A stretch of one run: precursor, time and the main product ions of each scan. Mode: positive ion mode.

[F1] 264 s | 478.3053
Dominant | 92.055 / 125.097 / 133.085 / 151.068 / 159.119 / 171.068 / 194.939 / 195.108 / 203.066 / 221.134 / 259.053 / 259.207 / 261.109 / 263.075 / 277.751 / 278.056 / 283.158 / 343.227 / 370.180 / 371.213 / 377.081 / 378.198 / 387.114 / 396.974 / 404.960 / 421.164 / 441.217 / 476.281

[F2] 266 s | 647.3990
Dominant | 80.055 / 89.059 / 102.065 / 124.079 / 132.075 / 133.085 / 146.092 / 155.097 / 177.111 / 178.123 / 199.134 / 212.136 / 221.138 / 243.151 / 270.837 / 271.174 / 293.170 / 298.164 / 319.052 / 322.198 / 327.264 / 367.427 / 395.063 / 503.610 / 631.324 / 644.010 / 644.570 / 644.999

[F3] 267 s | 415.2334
Dominant | 114.093 / 153.130 / 161.096 / 166.125 / 189.124 / 189.162 / 214.124 / 227.121 / 335.224 / 353.733 / 361.215 / 409.135 / 413.263 / 413.323 / 415.237
Intermediate | 91.054 / 171.094 / 191.073 / 209.113 / 211.136 / 233.189 / 255.094 / 269.188 / 281.197 / 363.229 / 377.240 / 387.247 / 397.229

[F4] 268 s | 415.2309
Dominant | 97.104 / 99.043 / 107.049 / 107.085 / 125.095 / 126.096 / 127.111 / 139.077 / 142.059 / 151.117 / 189.110 / 190.112 / 191.103 / 221.157 / 227.138 / 239.165 / 263.129 / 279.925 / 281.157 / 285.094 / 315.143 / 327.167 / 361.208 / 369.114 / 379.304 / 396.266 / 397.263 / 398.221

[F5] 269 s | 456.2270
Dominant | 80.055 / 124.081 / 133.082 / 135.000 / 154.094 / 183.136 / 199.127 / 227.130 / 238.117 / 246.144 / 249.104 / 259.085 / 287.189 / 289.116 / 309.236 / 312.140 / 325.099 / 327.073 / 337.100 / 415.286 / 419.247 / 423.223 / 439.272 / 439.319 / 439.973 / 453.219 / 454.277 / 456.222

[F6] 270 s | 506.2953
Dominant | 89.060 / 95.087 / 107.070 / 117.100 / 125.093 / 131.081 / 132.105 / 133.092 / 143.106 / 168.104 / 171.099 / 175.085 / 189.105 / 194.063 / 208.128 / 227.124 / 245.144 / 273.175 / 287.173 / 301.166 / 333.195 / 342.929 / 429.277 / 451.485 / 453.333 / 471.253 / 489.369 / 506.299

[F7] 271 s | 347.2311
Dominant | 95.048 / 98.978 / 99.087 / 129.052 / 135.120 / 149.131 / 155.107 / 175.101 / 185.140 / 193.180 / 195.137 / 197.937 / 211.129 / 212.128 / 213.174 / 214.150 / 287.199 / 288.202 / 288.238 / 291.107 / 291.205 / 310.238 / 312.221 / 313.240 / 315.779 / 329.256 / 336.713 / 347.227

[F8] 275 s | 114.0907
Dominant | 114.092
Minor | 96.629

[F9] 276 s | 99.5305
Dominant | 88.007 / 88.021 / 90.526 / 99.528
Minor | 76.257

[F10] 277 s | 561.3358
Dominant | 89.058 / 117.089 / 124.083 / 133.086 / 185.143 / 190.112 / 199.130 / 209.119 / 212.136 / 217.149 / 227.129 / 243.150 / 251.094 / 256.163 / 286.086 / 317.711 / 318.026 / 399.001 / 408.909 / 416.218 / 433.165 / 482.201 / 501.279 / 505.172 / 507.481 / 559.286 / 559.318 / 561.330

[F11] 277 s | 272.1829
Dominant | 111.077 / 135.081 / 143.108 / 147.115 / 149.130 / 160.043 / 195.138 / 196.134 / 255.160 / 255.206 / 256.161
Intermediate | 124.119 / 139.089 / 158.150 / 175.150 / 181.033 / 181.081 / 187.109 / 193.200 / 212.009 / 219.908 / 225.130 / 227.070 / 237.149 / 245.122
Minor | 153.130 / 153.172

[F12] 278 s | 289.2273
Dominant | 94.078 / 105.072 / 107.088 / 109.098 / 119.088 / 133.104 / 147.119 / 148.116 / 159.151 / 164.066 / 164.110 / 187.143 / 188.154 / 191.127 / 203.185 / 213.157 / 216.894 / 226.215 / 229.196 / 246.223 / 247.224 / 255.171 / 262.140 / 271.172 / 272.193 / 273.201 / 287.311 / 289.229

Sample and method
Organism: Homo sapiens
Mass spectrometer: maXis
Method: C18 positive ESI, maXis Q-TOF
Treatment: personal products resumed
Time: week 8
Clinical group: healthy
Material: skin swab, Arm
Dataset: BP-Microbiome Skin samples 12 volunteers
